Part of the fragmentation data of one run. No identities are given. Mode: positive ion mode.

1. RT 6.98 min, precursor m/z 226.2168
peak_mz|I
79.096|2
98.111|3
110.132|2
112.095|3
122.135|3
123.110|36
140.047|6
166.079|61
183.159|4
184.183|11
190.131|5
208.151|100
209.177|27

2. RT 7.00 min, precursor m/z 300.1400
peak_mz|I
121.957|4
164.844|4
212.112|4
240.293|8
241.034|15
242.283|4
254.181|14
258.204|4
259.083|4
259.999|4
264.191|4
272.175|4
282.210|39
283.159|100

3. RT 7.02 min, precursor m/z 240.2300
peak_mz|I
97.120|3
110.141|4
111.114|5
114.099|3
115.095|7
123.160|11
134.051|7
136.172|4
142.146|11
152.069|7
155.108|11
164.200|32
168.092|9
169.211|6
178.190|5
180.008|35
181.173|100
182.194|13
183.213|7
196.223|5
197.935|4
199.104|13
204.111|3
206.233|6
211.028|5
212.229|3
222.127|46
223.157|19

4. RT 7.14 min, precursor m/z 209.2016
peak_mz|I
100.131|11
110.999|3
113.079|5
121.145|7
123.117|3
124.143|3
133.052|3
135.076|4
137.087|3
139.116|32
147.178|3
149.083|49
151.088|10
153.198|17
163.158|14
165.153|3
167.048|40
173.173|3
177.089|6
181.231|8
182.195|55
191.097|100
192.206|9

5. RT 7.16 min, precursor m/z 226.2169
peak_mz|I
86.097|93
100.119|100
123.104|17
125.105|3
138.082|2
141.175|49
150.114|13
152.172|8
155.201|6
164.161|2
166.129|40
167.085|60
168.210|21
169.155|9
170.089|2
180.056|4
182.098|3
184.145|8
190.208|6
193.077|6
197.971|4
208.116|51
209.185|16

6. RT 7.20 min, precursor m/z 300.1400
peak_mz|I
124.009|4
168.070|3
199.220|7
207.237|4
225.137|3
240.220|9
241.087|7
241.961|5
242.835|4
245.096|6
254.157|5
256.128|6
257.288|3
258.173|5
272.185|5
282.160|38
283.172|100

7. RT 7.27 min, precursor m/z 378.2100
peak_mz|I
97.065|87
99.044|84
101.060|59
133.085|54
134.094|54
262.047|94
280.057|100
360.113|60
360.261|54

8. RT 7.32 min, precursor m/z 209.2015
peak_mz|I
100.108|13
109.137|3
113.100|7
121.152|6
123.151|5
135.908|2
139.120|29
149.124|46
151.162|5
163.146|10
165.213|2
166.177|9
167.186|38
177.166|3
182.228|49
191.101|100
192.224|11

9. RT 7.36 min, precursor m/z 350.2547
peak_mz|I
115.120|3
143.093|6
171.131|100
218.114|90
332.248|6
333.143|4

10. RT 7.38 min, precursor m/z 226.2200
peak_mz|I
86.110|31
100.108|36
111.096|1
120.054|1
123.135|4
124.105|2
136.176|4
140.157|2
141.164|19
153.041|1
166.165|18
169.176|7
170.143|1
180.168|5
190.126|1
192.226|2
194.173|2
198.154|2
208.176|25
209.234|10
226.218|100

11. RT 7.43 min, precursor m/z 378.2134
peak_mz|I
91.862|56
97.883|51
99.044|98
115.075|73
123.082|77
131.071|62
181.071|49
181.832|58
188.864|54
189.922|64
219.095|65
224.050|64
259.195|65
262.048|100
268.974|60
273.090|64
280.059|61
319.979|79
323.397|69
360.116|88

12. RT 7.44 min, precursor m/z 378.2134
peak_mz|I
99.110|32
111.048|19
113.112|45
115.141|36
123.105|28
137.118|11
141.135|15
157.113|15
195.196|30
196.180|37
211.222|11
231.164|11
248.227|20
290.238|11
293.166|19
296.206|11
304.808|16
315.221|13
318.231|37
319.168|42
334.144|21
337.123|15
342.253|13
343.182|34
355.266|22
360.183|100
361.181|91
369.253|19

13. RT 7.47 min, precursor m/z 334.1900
peak_mz|I
97.065|41
99.101|22
101.053|30
109.035|22
111.044|14
113.129|28
115.021|30
123.027|17
131.090|9
139.001|8
141.083|10
149.097|22
155.172|10
157.097|13
167.089|16
169.027|26
171.158|38
204.021|11
217.077|6
248.902|8
257.128|8
267.139|9
274.080|15
274.980|9
289.117|5
299.065|25
316.226|41
317.160|100

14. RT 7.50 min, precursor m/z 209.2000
peak_mz|I
99.121|3
113.149|4
133.111|2
135.177|3
137.170|3
139.085|21
149.029|35
151.173|5
152.101|23
153.147|10
163.181|6
166.190|7
167.090|32
181.221|7
182.197|40
182.839|2
191.188|100
192.232|14

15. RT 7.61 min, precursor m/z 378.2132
peak_mz|I
97.064|86
99.044|97
101.060|65
115.076|91
117.915|65
137.837|67
141.093|91
144.110|58
164.106|70
170.143|54
177.186|69
217.769|59
231.943|64
250.957|71
257.252|70
275.278|62
280.055|100
360.193|64

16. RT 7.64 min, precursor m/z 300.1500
peak_mz|I
106.120|3
165.194|4
194.071|4
199.074|4
212.264|3
215.066|6
223.185|3
240.049|10
241.101|18
242.301|5
254.222|8
255.089|6
256.276|3
257.075|3
258.146|8
264.266|4
282.218|36
283.104|100

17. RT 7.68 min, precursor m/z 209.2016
peak_mz|I
109.037|3
113.042|11
121.147|7
124.126|7
133.130|4
135.146|6
139.079|24
149.049|37
151.041|13
152.112|20
153.162|12
161.139|2
165.088|4
166.170|5
167.077|42
177.163|5
181.079|5
190.014|4
191.064|100
192.120|14

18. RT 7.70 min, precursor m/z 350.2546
peak_mz|I
115.109|3
143.098|6
144.093|5
171.068|100
218.114|95
332.321|7
333.287|3

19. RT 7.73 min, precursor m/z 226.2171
peak_mz|I
100.101|40
112.086|1
123.096|10
128.105|1
133.127|1
138.116|2
140.164|2
142.064|2
152.121|5
153.121|3
154.192|4
155.185|4
156.063|1
166.139|25
167.133|38
184.192|2
185.094|1
194.168|2
198.241|2
208.210|29
209.209|12
226.219|100

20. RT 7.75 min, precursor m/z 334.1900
peak_mz|I
97.080|27
99.022|17
101.069|55
109.109|20
111.113|8
113.035|33
115.136|33
123.088|14
131.111|13
141.111|18
149.046|30
155.151|14
157.090|18
167.142|29
169.104|38
171.096|51
173.089|8
183.064|8
187.174|8
204.067|15
241.147|11
257.116|19
274.167|19
275.062|17
291.138|9
298.988|18
315.686|10
317.141|100

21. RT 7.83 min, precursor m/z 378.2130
peak_mz|I
83.117|4
97.068|7
99.100|14
101.104|5
111.047|8
113.087|8
123.124|6
157.180|10
195.116|6
203.053|4
230.099|5
248.228|9
276.250|5
293.043|9
295.985|4
297.006|4
304.098|5
317.816|10
319.022|11
321.088|8
332.245|3
333.990|4
342.174|5
343.309|6
350.249|4
360.232|40
361.147|31
378.217|100

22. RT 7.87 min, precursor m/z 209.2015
peak_mz|I
97.062|2
102.922|2
109.031|4
113.155|4
125.131|2
133.083|2
135.160|9
139.164|27
147.082|3
149.093|51
151.160|10
153.131|18
163.111|14
166.193|4
167.137|33
173.194|7
181.090|3
191.073|100
192.151|19

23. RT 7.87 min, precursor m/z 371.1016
peak_mz|I
106.086|8
113.059|2
123.043|2
132.987|2
133.086|7
149.045|4
181.085|3
195.100|2
209.078|4
223.095|2
239.126|2
267.000|61
268.264|4
268.979|4
281.053|12
285.011|100
299.064|5
339.037|4
355.071|92

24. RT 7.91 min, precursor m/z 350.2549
peak_mz|I
115.049|4
143.065|7
144.133|6
171.112|100
218.120|92
332.232|7
333.208|4

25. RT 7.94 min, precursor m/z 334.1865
peak_mz|I
97.121|28
99.033|24
101.070|30
109.120|20
111.069|12
115.109|23
122.922|18
125.166|10
131.077|13
141.141|11
149.125|29
155.188|11
157.091|10
167.166|16
169.094|31
171.204|40
187.148|7
204.133|10
243.185|7
257.224|9
267.257|6
271.110|11
274.103|11
275.136|7
276.123|8
299.229|25
316.318|26
317.143|100

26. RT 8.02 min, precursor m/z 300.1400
peak_mz|I
168.165|1
200.120|1
212.078|1
225.109|1
236.921|1
239.287|1
240.177|2
241.156|2
254.249|1
265.257|1
282.206|6
283.088|16
284.068|1
300.141|100

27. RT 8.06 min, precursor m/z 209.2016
peak_mz|I
100.138|15
107.143|3
111.152|6
113.080|8
121.076|3
123.094|2
124.121|7
125.152|5
133.146|3
135.163|6
139.110|27
149.072|43
151.154|19
152.132|21
153.125|10
163.155|12
167.069|33
177.201|5
181.160|3
182.229|40
191.106|100

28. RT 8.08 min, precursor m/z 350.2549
peak_mz|I
115.134|4
143.051|6
144.083|6
171.107|100
218.095|94
332.195|5
333.269|3

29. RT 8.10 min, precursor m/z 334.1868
peak_mz|I
99.104|16
101.099|40
109.042|24
111.111|15
113.100|33
115.059|25
123.078|15
125.115|12
131.000|9
139.080|7
141.041|15
149.062|18
151.149|9
155.150|7
157.051|9
167.114|29
169.025|33
171.057|35
180.872|7
187.162|11
249.071|7
257.206|10
270.963|8
273.885|10
275.023|11
299.139|21
316.195|34
317.099|100

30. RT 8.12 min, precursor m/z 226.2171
peak_mz|I
86.116|62
100.126|100
111.963|3
114.091|3
120.060|3
126.101|7
128.094|3
136.107|4
141.142|35
152.120|9
156.098|3
165.188|2
166.176|49
167.151|82
169.184|5
184.172|6
185.065|5
190.132|3
194.182|4
198.147|3
200.010|3
208.162|53

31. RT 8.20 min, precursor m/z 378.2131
peak_mz|I
97.065|75
99.044|100
101.036|30
104.090|33
113.060|55
115.076|35
123.080|63
128.954|37
131.070|50
135.864|32
141.091|52
158.016|30
170.879|41
234.227|30
241.298|34
242.724|34
302.895|34
313.942|31
318.213|44

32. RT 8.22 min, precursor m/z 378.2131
peak_mz|I
95.104|7
97.111|6
99.136|7
109.109|9
113.117|6
115.086|18
125.168|4
133.076|8
141.162|7
155.163|6
171.092|3
178.122|3
196.221|3
248.199|5
264.197|6
293.154|7
304.097|3
318.095|15
319.182|9
320.246|11
321.106|4
335.277|3
337.082|4
343.274|11
346.266|6
360.189|24
361.225|35
378.215|100

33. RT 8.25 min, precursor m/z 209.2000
peak_mz|I
113.128|8
121.080|6
123.080|3
133.170|2
137.155|3
139.151|22
149.070|40
151.120|14
153.082|8
166.155|10
167.162|45
173.166|7
181.053|6
182.196|44
191.100|100
192.194|15
201.852|3

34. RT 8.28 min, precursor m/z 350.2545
peak_mz|I
115.156|3
143.117|6
144.091|7
171.090|100
189.196|2
218.171|95
332.127|8
333.156|4

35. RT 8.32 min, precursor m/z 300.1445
peak_mz|I
212.161|5
213.182|4
240.231|13
241.074|20
242.111|5
253.959|3
254.992|3
258.193|6
259.061|3
264.190|10
265.095|3
282.075|63
283.091|100

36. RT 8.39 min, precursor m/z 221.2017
peak_mz|I
85.065|2
95.124|3
109.142|3
113.089|8
125.119|4
133.176|8
135.040|4
137.181|6
147.187|4
149.079|3
162.111|6
163.125|17
165.178|9
173.077|3
175.171|39
177.127|5
179.119|15
193.182|13
203.116|100
204.175|19

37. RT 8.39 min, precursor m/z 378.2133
peak_mz|I
97.064|69
99.044|100
105.970|64
131.918|54
190.239|54
202.113|54
206.973|51
255.075|52
261.035|52
262.047|84
262.969|49
356.188|52
360.217|58

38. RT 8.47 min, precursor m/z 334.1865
peak_mz|I
97.094|33
99.138|16
101.121|32
111.151|16
113.144|17
115.146|26
123.103|17
125.117|11
131.086|10
139.084|9
141.145|11
149.135|25
155.199|10
157.164|11
165.144|10
167.175|20
169.154|17
171.155|27
187.153|9
204.183|17
257.181|10
267.277|9
271.212|8
274.218|12
298.123|7
299.223|20
317.149|100
319.138|8

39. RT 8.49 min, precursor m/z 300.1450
peak_mz|I
123.141|3
199.062|4
223.112|3
224.988|4
240.271|3
240.988|10
254.125|7
258.287|7
259.134|3
265.235|3
272.184|3
282.158|40
283.133|100

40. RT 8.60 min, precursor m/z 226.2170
peak_mz|I
86.121|60
100.104|69
123.148|19
125.168|3
127.080|4
137.171|3
141.161|44
146.001|5
149.178|2
151.044|5
152.177|4
155.194|6
166.136|46
167.188|100
168.207|24
169.158|10
180.105|10
184.214|9
193.204|2
198.134|2
208.055|74
209.190|26

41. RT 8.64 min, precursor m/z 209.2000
peak_mz|I
95.123|2
100.130|13
113.103|6
124.150|14
133.112|3
135.173|10
145.109|2
149.045|39
151.147|17
165.205|3
166.995|38
173.105|4
177.178|11
181.199|7
182.204|43
191.157|100

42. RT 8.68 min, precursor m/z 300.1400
peak_mz|I
185.108|4
201.251|5
212.269|4
215.116|3
224.976|6
240.117|8
241.174|19
254.130|12
258.073|8
264.131|4
272.223|10
282.212|39
283.108|100

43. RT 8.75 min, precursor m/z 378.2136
peak_mz|I
97.064|100
99.044|58
136.942|45
142.100|56
154.962|41
230.894|41
252.992|37
272.994|43
290.261|53
297.927|41
318.210|76
342.320|47
354.329|41

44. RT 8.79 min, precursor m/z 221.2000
peak_mz|I
99.055|1
109.128|5
113.052|3
121.157|1
123.136|3
124.999|2
137.117|2
147.009|2
155.098|3
161.144|12
162.062|5
163.201|12
164.043|1
165.204|3
175.177|19
177.094|2
178.093|2
179.173|10
185.194|1
193.155|13
203.133|41
204.135|9
221.197|100

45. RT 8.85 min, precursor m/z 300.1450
peak_mz|I
168.085|7
215.119|4
237.236|5
241.265|14
242.110|6
243.102|4
254.144|9
255.144|6
264.228|3
265.160|4
282.282|38
283.220|100

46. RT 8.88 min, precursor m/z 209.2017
peak_mz|I
100.105|13
111.129|5
113.079|7
121.088|7
124.161|4
133.117|3
139.177|17
149.005|53
151.187|7
152.092|22
153.069|6
165.084|4
167.176|33
177.084|3
181.187|8
191.115|100
192.148|16

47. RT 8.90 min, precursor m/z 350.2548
peak_mz|I
115.038|3
143.037|7
144.087|6
171.082|100
218.073|98
332.208|9
333.250|4

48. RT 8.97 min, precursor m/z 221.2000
peak_mz|I
94.962|3
97.103|3
109.143|2
113.130|9
124.946|11
137.050|3
149.154|16
159.166|5
162.085|5
163.199|29
165.132|12
173.156|4
175.152|29
177.161|8
179.097|4
180.139|3
185.178|3
189.001|4
193.213|9
203.128|100
204.153|31

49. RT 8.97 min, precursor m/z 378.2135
peak_mz|I
97.065|100
99.044|84
137.144|52
137.924|41
175.851|40
226.874|44
373.910|44

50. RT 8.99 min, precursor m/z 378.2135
peak_mz|I
83.076|8
97.113|16
111.074|12
113.116|17
115.116|13
125.130|7
137.127|9
141.118|17
151.141|7
157.204|26
190.160|10
248.289|20
250.909|7
293.002|22
296.933|12
302.146|7
317.198|9
318.072|20
319.049|17
332.409|13
335.039|7
336.098|11
337.142|13
342.348|7
343.018|22
355.146|12
360.269|83
361.167|100

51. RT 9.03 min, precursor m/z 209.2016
peak_mz|I
113.051|6
121.120|6
124.145|6
133.125|3
149.035|42
151.124|9
152.179|11
163.187|8
167.089|25
173.151|6
181.150|6
182.219|28
191.059|100
192.209|12

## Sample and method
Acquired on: LTQ Velos ETD
Sample: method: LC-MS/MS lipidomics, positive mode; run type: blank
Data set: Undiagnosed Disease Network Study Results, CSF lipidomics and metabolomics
